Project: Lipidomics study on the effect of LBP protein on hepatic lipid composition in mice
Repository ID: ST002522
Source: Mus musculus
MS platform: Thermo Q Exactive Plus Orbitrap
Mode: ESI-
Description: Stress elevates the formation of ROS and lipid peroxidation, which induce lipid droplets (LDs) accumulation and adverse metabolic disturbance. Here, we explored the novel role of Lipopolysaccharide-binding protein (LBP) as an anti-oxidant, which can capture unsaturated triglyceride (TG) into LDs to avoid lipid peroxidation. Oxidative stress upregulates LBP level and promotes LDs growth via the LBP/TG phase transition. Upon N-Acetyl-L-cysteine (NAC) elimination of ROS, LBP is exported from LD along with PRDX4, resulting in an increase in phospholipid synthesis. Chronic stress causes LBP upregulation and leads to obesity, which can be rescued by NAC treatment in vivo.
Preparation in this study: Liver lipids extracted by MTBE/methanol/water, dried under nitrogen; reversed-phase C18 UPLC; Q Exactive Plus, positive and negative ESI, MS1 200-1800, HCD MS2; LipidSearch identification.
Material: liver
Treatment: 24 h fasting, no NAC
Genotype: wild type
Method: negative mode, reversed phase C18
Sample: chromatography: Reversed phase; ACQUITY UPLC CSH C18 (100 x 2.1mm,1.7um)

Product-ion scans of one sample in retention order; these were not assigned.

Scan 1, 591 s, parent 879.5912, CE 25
819.5740 999; 509.3416 84; 508.3367 83; 328.2362 422; 327.2329 556; 301.2154 73; 284.2673 175; 284.2413 74
283.2686 354; 91.0632 45

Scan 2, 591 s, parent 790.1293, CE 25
480.3098 186; 462.2996 36; 327.2328 999; 283.2693 645; 283.2367 137; 249.1861 14; 229.1960 55; 196.0372 38
177.1639 14; 140.0109 63

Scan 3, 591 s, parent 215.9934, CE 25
215.9929 999; 144.0077 21

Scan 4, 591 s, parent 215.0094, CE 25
215.1278 9; 215.0581 7; 215.0095 999; 214.9609 8

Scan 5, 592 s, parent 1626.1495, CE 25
816.5582 166; 790.5403 999; 480.3094 141; 327.2330 999; 309.2807 82; 283.2703 467; 283.2384 133; 229.1967 50
196.0385 36; 140.0113 51

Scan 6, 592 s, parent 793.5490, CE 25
793.5496 999; 482.3156 146; 330.2420 217; 329.2396 570; 328.2364 794; 327.2333 411; 285.2761 334; 284.2672 492
284.2414 177; 283.2697 371

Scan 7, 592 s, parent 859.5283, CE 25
799.5864 81; 791.5438 999; 481.3145 75; 480.3071 86; 328.2365 448; 327.2329 526; 284.2675 203; 284.2419 80
283.2698 323; 283.2372 77

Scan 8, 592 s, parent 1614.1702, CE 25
804.5698 65; 794.5717 999; 744.5561 971; 508.3438 132; 480.3114 68; 303.2329 847; 283.2642 362; 281.2486 921
259.2426 43; 255.2329 295

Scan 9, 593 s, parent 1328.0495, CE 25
790.5401 999; 506.2686 11; 480.3097 145; 462.2981 28; 327.2329 856; 283.2702 408; 283.2378 120; 229.1963 36
196.0377 33; 140.0110 36

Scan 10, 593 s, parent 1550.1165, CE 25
791.5433 868; 790.5399 828; 481.3130 74; 480.3098 186; 328.2365 332; 327.2330 999; 284.2677 161; 283.2698 569
283.2373 142; 229.1957 66

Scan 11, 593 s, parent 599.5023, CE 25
301.2360 999; 301.2003 804; 131.3228 458; 110.2882 487; 98.2661 487; 78.6681 533

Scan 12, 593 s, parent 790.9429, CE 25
480.3099 187; 462.3026 32; 328.2359 138; 327.2329 999; 284.2676 59; 283.2697 616; 283.2370 153; 229.1956 63
196.0376 63; 140.0107 70

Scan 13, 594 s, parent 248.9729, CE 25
249.1505 7; 249.0330 7; 248.9730 999; 248.9112 7

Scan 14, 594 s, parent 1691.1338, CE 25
899.5850 946; 898.5830 767; 820.5805 86; 767.5458 390; 766.5376 425; 304.2358 241; 303.2330 999; 284.2670 98
283.2643 477; 152.9949 86

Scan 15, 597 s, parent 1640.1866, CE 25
854.5927 51; 830.5873 40; 794.5707 999; 770.5709 980; 508.3419 126; 303.2329 883; 283.2642 609; 281.2485 62
279.2328 864; 259.2426 44

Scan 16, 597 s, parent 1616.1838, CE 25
830.5948 36; 771.5745 640; 770.5707 705; 508.3403 55; 307.2636 31; 284.2679 85; 283.2642 323; 281.2486 52
280.2362 255; 279.2329 999

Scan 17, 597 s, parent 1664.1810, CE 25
854.5922 53; 818.5698 198; 794.5717 999; 770.5692 127; 508.3431 147; 327.2325 115; 303.2329 899; 301.2312 99
283.2654 433; 279.2327 172

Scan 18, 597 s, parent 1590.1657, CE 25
804.5693 46; 771.5722 50; 770.5709 999; 744.5554 939; 480.3116 59; 283.2643 324; 281.2484 808; 280.2366 46
279.2330 972; 255.2333 281

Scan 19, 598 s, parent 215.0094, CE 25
215.1283 12; 215.0590 8; 215.0479 6; 215.0093 999; 214.9707 7; 214.9614 6

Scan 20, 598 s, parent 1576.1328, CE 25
791.5428 921; 790.5395 877; 481.3137 67; 480.3094 174; 328.2361 313; 327.2327 999; 284.2740 132; 283.2693 592
283.2369 111; 140.0109 66

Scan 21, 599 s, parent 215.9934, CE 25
215.9929 999; 144.0083 23

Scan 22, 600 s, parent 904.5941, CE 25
904.5929 648; 814.5577 36; 784.5521 34; 742.5397 840; 480.3085 69; 419.2572 68; 301.2092 110; 283.2642 338
279.2327 999; 152.9948 47

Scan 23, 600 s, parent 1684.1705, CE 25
1338.2245 33; 1092.0643 32; 898.5844 396; 770.5691 166; 766.5389 143; 303.2324 288; 283.2645 154; 279.2332 158
231.3323 34; 112.9847 999

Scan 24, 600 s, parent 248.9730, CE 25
249.1493 8; 249.0355 10; 248.9731 999

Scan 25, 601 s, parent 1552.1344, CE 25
767.5435 496; 766.5408 466; 480.3112 87; 304.2362 271; 303.2328 999; 301.2202 52; 284.2671 101; 283.2644 419
259.2436 52; 140.0114 37

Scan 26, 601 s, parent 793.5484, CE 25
793.5499 999; 733.5604 420; 332.2675 403; 331.2643 445; 329.2419 436; 328.2360 483; 284.2666 307; 283.2682 350
269.2488 309; 255.2330 255

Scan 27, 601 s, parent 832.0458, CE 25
772.5778 193; 771.5744 647; 770.5688 35; 509.3431 53; 508.3400 43; 284.2675 229; 283.2642 314; 281.2393 57
280.2362 719; 279.2329 999

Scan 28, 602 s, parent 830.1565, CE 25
770.5702 623; 508.3402 61; 490.3305 11; 283.2640 326; 279.2326 999; 224.0686 14; 168.0423 19

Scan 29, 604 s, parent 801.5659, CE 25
801.5657 850; 741.5961 112; 511.3063 35; 419.2565 31; 307.2643 999; 301.2189 32; 283.2643 359; 171.0047 30
152.9948 59; 89.0621 26

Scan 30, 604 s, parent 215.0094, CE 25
215.1278 11; 215.0585 10; 215.0093 999
